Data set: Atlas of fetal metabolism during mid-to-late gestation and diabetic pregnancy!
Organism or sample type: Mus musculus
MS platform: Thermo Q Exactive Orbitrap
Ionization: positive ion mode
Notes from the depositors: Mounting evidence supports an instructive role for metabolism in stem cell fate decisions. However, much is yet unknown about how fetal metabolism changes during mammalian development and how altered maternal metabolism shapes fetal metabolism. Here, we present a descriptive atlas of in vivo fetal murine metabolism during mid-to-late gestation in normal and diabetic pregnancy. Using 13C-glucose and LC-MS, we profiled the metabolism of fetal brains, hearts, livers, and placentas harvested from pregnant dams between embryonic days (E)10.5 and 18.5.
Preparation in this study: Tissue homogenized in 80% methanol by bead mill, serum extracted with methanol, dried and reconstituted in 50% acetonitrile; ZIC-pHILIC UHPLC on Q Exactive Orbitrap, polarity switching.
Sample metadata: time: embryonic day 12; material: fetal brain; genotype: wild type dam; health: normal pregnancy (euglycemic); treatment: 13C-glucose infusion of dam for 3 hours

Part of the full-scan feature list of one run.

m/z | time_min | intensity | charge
507.0179 | 10.61 | 1.1e5 | 1
117.1024 | 10.61 | 1.0e5 | -
506.9429 | 10.61 | 8.5e4 | 1
104.1361 | 10.61 | 7.2e4 | -
206.1519 | 10.61 | 6.6e4 | -
564.9970 | 10.61 | 6.2e4 | 1
524.9544 | 10.61 | 3.5e4 | -
563.9483 | 10.61 | 3.2e4 | -
487.9842 | 10.61 | 3.1e4 | 1
550.9808 | 10.61 | 3.1e4 | 1
489.9913 | 10.61 | 2.4e4 | 1
569.9523 | 10.61 | 2.3e4 | 1
541.9809 | 10.61 | 2.2e4 | 1
552.9875 | 10.61 | 2.1e4 | 1
990.9140 | 10.61 | 2.0e4 | -
561.9681 | 10.61 | 1.9e4 | -
466.0124 | 10.61 | 1.6e4 | -
604.9182 | 10.61 | 1.5e4 | -
528.9866 | 10.61 | 1.4e4 | -
522.9310 | 10.61 | 1.3e4 | -
447.0405 | 10.61 | 1.1e4 | -
177.0303 | 10.61 | 9.7e3 | -
511.9590 | 10.61 | 9.5e3 | -
134.0810 | 10.61 | 7.2e3 | -
306.1806 | 10.61 | 7.1e3 | -
115.0755 | 10.61 | 6.2e3 | -
212.0619 | 10.66 | 1.0e5 | -
212.1307 | 10.66 | 8.3e4 | -
265.1112 | 10.66 | 5.4e4 | -
104.1208 | 10.66 | 4.3e4 | -
310.0079 | 10.66 | 1.7e4 | -
698.9685 | 10.66 | 1.7e4 | -
700.9748 | 10.66 | 1.7e4 | -
192.0502 | 10.66 | 1.6e4 | -
226.0825 | 10.66 | 1.6e4 | -
528.9239 | 10.66 | 1.4e4 | -
422.0349 | 10.66 | 1.4e4 | -
205.1294 | 10.66 | 1.2e4 | -
511.9749 | 10.66 | 1.2e4 | -
585.9290 | 10.66 | 1.0e4 | -
